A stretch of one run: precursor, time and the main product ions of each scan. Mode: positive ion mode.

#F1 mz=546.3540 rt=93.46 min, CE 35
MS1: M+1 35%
over 70%: 528.3814
30 to 70%: 184.0736

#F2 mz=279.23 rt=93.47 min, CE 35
over 70%: 204.8219 261.1732
30 to 70%: 243.2754
10 to 30%: 136.9914 151.0531 163.0998 165.0843 191.1601 209.1453
up to 10%: 95.0258 123.0352 135.0423 147.1234 161.0353 181.0566 195.0233 221.2068 251.2253

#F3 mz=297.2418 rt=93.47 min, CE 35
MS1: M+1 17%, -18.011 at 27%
over 70%: 280.1646
up to 10%: 281.0027

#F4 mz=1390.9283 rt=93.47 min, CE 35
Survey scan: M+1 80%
over 70%: 407.1627 433.6465 1374.5139
30 to 70%: 1022.8916

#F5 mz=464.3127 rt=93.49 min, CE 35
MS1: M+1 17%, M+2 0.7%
over 70%: 446.3545 447.3376

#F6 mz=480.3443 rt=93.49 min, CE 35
over 70%: 462.6599
30 to 70%: 339.3673
up to 10%: 184.0714 420.4005

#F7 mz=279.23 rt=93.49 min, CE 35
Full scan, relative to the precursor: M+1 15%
over 70%: 261.2295
30 to 70%: 204.9968 243.2598
10 to 30%: 163.1345 165.0866 209.0854
up to 10%: 137.0155 147.1473 149.0749 150.9797 173.0007 177.2105 181.2257 187.1593 195.1898 221.2220 223.0521 233.2259

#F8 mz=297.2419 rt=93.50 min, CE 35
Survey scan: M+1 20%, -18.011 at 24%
over 70%: 280.2396
10 to 30%: 279.3513
up to 10%: 262.3234

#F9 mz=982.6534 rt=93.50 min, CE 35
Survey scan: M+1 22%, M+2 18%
over 70%: 518.3857 890.4943
30 to 70%: 281.0706 559.9440 908.8866 921.6720
10 to 30%: 515.4552 519.4512 629.3356 916.7169 920.3677 964.9231
up to 10%: 939.6136

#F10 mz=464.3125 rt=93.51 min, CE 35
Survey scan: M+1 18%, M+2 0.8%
over 70%: 447.3182
30 to 70%: 446.3446
10 to 30%: 310.3534 311.3894

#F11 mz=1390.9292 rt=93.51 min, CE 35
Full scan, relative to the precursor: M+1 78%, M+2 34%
over 70%: 1332.2937
30 to 70%: 550.4584

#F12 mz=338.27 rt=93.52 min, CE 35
over 70%: 261.3254 279.3329 320.2854
30 to 70%: 238.1098 278.2364
10 to 30%: 195.1257 209.2034 223.1730 243.1462
up to 10%: 109.0256 137.0219 166.9566 173.1844 201.0320 240.1957 267.1953

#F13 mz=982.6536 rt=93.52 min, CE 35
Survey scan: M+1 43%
over 70%: 920.0112
30 to 70%: 376.4476 572.6634 582.2822 611.2562 806.2821 867.6035
10 to 30%: 654.4207 727.5946 788.1464

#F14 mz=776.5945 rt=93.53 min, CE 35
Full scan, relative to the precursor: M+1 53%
over 70%: 733.4460
30 to 70%: 467.2891
up to 10%: 449.2362 485.5194 540.1877 613.4941 614.4737 702.5208 715.4482 758.1937 758.8041

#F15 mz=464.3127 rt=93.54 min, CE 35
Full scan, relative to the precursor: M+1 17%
over 70%: 446.3546 447.3252

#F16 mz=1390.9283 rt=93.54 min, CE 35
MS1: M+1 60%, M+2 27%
over 70%: 731.2203
30 to 70%: 714.3180 1342.6731

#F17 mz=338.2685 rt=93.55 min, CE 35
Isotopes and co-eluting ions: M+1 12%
over 70%: 261.2209 279.2974 320.3121
30 to 70%: 177.1615 278.2435
10 to 30%: 108.9847 149.0167 163.0569 190.8898 243.2053
up to 10%: 123.0693 141.9232 165.1292 172.9831 187.2103 223.1044 236.0652 302.3260

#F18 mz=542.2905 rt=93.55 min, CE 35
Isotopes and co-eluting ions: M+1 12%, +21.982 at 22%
over 70%: 499.2186
30 to 70%: 292.2779 388.4193
10 to 30%: 250.9732 446.5143 506.4079 524.3840 525.2361
up to 10%: 221.2674 367.2183 468.3770 493.4058 505.7617 523.6636

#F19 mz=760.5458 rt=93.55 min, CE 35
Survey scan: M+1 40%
over 70%: 425.3173 743.5652
30 to 70%: 725.1820
10 to 30%: 307.1023 373.2524 482.2719 567.4813 602.4598 645.5379 647.6101
up to 10%: 639.3989 703.6642

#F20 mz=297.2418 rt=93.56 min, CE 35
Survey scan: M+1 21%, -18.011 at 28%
over 70%: 279.1571
up to 10%: 261.2064

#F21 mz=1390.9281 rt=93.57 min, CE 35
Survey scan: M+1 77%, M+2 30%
over 70%: 694.3792
10 to 30%: 450.6826 1224.0117

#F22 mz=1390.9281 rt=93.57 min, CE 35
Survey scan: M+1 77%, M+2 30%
over 70%: 684.9218

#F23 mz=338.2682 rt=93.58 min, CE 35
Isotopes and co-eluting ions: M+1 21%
over 70%: 261.2785
30 to 70%: 238.1573 278.3498 296.3122 320.2858
10 to 30%: 173.0222 176.9708 187.1660 240.1875
up to 10%: 111.9952 121.0298 122.8769 137.0722 153.0303 195.0067 219.2094 260.1781 302.2405

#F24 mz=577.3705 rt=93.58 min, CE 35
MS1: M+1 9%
over 70%: 464.5526
10 to 30%: 279.3271 463.8508
up to 10%: 394.4007 481.4055 541.4597

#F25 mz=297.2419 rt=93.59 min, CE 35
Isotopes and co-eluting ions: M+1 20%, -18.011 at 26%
over 70%: 279.1657
up to 10%: 261.2127

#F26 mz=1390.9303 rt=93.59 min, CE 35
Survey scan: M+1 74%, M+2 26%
over 70%: 575.6060

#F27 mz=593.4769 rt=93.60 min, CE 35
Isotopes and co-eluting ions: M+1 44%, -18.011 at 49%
over 70%: 279.2060 297.0991
30 to 70%: 324.9604 574.7810 575.7776
10 to 30%: 252.1771 309.2925 452.6901 533.5318
up to 10%: 261.2802 391.4744 408.8538 557.5516

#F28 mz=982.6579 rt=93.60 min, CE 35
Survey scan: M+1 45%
over 70%: 767.4011 964.5511 965.4716
30 to 70%: 719.6240
10 to 30%: 355.3015 921.7317 939.5594
up to 10%: 883.4973

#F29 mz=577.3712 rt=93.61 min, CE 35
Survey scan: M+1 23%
over 70%: 464.3004
10 to 30%: 558.3168
up to 10%: 279.2338 280.1292 559.2778

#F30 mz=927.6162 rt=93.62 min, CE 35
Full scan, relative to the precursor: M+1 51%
over 70%: 464.3135
10 to 30%: 446.4086
up to 10%: 292.3550 310.3461

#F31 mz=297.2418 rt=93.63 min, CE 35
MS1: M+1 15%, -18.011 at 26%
over 70%: 279.2019
up to 10%: 261.2844

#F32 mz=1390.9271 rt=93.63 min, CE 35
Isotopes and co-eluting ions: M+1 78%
over 70%: 370.3371 1226.6519
30 to 70%: 1325.7249
10 to 30%: 604.0430

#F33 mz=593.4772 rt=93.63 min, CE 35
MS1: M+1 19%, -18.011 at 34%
over 70%: 279.2384
30 to 70%: 297.1991 575.4034
10 to 30%: 243.2335 574.4662
up to 10%: 303.2833 315.0919 409.2214 420.7375 463.4546 551.5453

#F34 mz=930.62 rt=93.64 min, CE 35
over 70%: 464.3775
30 to 70%: 465.3461 747.2560
up to 10%: 394.9642

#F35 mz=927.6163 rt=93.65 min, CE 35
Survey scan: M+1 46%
over 70%: 464.3247
10 to 30%: 446.5134

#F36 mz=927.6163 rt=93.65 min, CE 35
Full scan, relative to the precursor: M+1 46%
over 70%: 464.4453 465.4323
30 to 70%: 671.7922
10 to 30%: 446.3304 585.4229
up to 10%: 545.2264 611.0742 896.7599

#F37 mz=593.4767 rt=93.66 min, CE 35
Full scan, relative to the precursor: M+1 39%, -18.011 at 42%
over 70%: 279.2794
30 to 70%: 297.2657 574.7842
10 to 30%: 409.2858 575.6193
up to 10%: 261.1729 295.1563 556.6915

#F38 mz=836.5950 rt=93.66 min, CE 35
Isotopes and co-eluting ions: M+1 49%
over 70%: 819.8553
30 to 70%: 511.2852 587.6488

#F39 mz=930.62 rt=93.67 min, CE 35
over 70%: 327.8851 466.2246 469.5015
30 to 70%: 570.5895

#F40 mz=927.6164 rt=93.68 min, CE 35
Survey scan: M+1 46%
over 70%: 464.3005
10 to 30%: 446.2206
up to 10%: 310.3730 712.5884

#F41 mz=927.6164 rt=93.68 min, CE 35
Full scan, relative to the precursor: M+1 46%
over 70%: 464.2842
30 to 70%: 465.4144
10 to 30%: 446.3763
up to 10%: 292.1248 666.9435 910.8085

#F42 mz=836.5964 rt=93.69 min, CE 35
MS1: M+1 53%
over 70%: 576.4673 787.4450 818.6447
30 to 70%: 587.4585 632.2349 742.8216 817.9487
10 to 30%: 727.4398

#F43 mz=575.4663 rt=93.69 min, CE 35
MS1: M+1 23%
over 70%: 279.2210
30 to 70%: 557.5242
up to 10%: 167.0949 172.9789 243.2391 291.2730 297.2859 323.2831 427.4936 451.4774 521.8286 526.2150

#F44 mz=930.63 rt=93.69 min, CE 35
over 70%: 465.2797
30 to 70%: 466.7395 814.6494
10 to 30%: 567.9532 845.1404

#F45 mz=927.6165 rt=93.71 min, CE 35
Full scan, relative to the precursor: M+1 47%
over 70%: 464.3841
30 to 70%: 465.4737
10 to 30%: 446.3645 503.4761 713.2162 787.1841 883.6026
up to 10%: 596.3536 781.1094 858.1859 910.2767

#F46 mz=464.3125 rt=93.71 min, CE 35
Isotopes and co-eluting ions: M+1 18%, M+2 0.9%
over 70%: 448.4042
30 to 70%: 447.2665
10 to 30%: 311.3609 312.3689
up to 10%: 310.3642

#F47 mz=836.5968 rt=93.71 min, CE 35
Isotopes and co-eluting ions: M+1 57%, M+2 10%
over 70%: 611.4632 784.3465 818.4343
30 to 70%: 335.2762 435.4564 457.0722 498.8896 576.6229 649.3987
10 to 30%: 331.2146 416.3633 464.3896 512.5637 681.3190 720.7925 739.9554 762.2117 782.4892

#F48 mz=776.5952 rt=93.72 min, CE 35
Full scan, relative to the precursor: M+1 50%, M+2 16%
over 70%: 467.2990
30 to 70%: 485.3431 732.9273 733.6312
10 to 30%: 292.3660 449.0115
up to 10%: 411.0854 454.4282 480.4664 614.6052 715.5427 759.2077

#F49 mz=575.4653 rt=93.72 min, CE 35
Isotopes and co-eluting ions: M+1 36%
over 70%: 279.2419
30 to 70%: 557.4310
10 to 30%: 297.2858
up to 10%: 261.1902 355.3305 539.4944

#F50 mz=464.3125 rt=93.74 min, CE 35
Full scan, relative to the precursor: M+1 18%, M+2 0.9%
over 70%: 448.3713
30 to 70%: 447.4866
10 to 30%: 312.3813

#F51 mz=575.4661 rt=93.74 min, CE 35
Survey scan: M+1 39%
over 70%: 279.3060
30 to 70%: 557.6075
10 to 30%: 297.2361
up to 10%: 243.2854 261.2611 463.7583 502.5699

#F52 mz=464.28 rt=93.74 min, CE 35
over 70%: 446.3370
10 to 30%: 310.3357

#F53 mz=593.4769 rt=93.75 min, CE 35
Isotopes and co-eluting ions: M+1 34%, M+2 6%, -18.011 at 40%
over 70%: 279.3516
30 to 70%: 296.2242 576.2822
10 to 30%: 280.2573 298.3737 314.9468 385.8334 409.2730 430.4033 447.1661 575.5187
up to 10%: 217.1410 218.9216 410.3635 488.4810 558.5317 576.9114 578.6801

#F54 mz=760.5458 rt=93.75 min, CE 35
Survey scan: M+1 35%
over 70%: 662.8315 742.2685 743.2065
30 to 70%: 277.0522 315.1261 399.0591 491.4006 661.4777 702.8749
10 to 30%: 225.0757 440.3221 526.4705 603.6593 637.4781 639.3168 663.7350 669.7531 691.6111

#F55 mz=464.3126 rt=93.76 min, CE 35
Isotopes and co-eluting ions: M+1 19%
over 70%: 446.3496
10 to 30%: 310.3376

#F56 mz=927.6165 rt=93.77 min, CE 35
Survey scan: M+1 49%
over 70%: 466.3153
30 to 70%: 464.5356 465.6664 589.2564
up to 10%: 836.7939

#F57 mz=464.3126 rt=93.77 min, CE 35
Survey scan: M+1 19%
over 70%: 448.3463
30 to 70%: 447.3721
10 to 30%: 310.3831 311.3684

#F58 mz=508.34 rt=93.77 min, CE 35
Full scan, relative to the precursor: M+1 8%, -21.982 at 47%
over 70%: 490.5003
up to 10%: 184.0952

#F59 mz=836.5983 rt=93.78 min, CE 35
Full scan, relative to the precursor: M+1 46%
over 70%: 529.3361
30 to 70%: 446.5453 644.5987 749.4584 819.7805

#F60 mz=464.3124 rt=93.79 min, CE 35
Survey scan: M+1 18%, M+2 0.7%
over 70%: 446.3598

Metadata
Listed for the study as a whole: food metagenome, blank sample
Acquired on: LTQ-FT (Thermo Fisher Scientific)
Run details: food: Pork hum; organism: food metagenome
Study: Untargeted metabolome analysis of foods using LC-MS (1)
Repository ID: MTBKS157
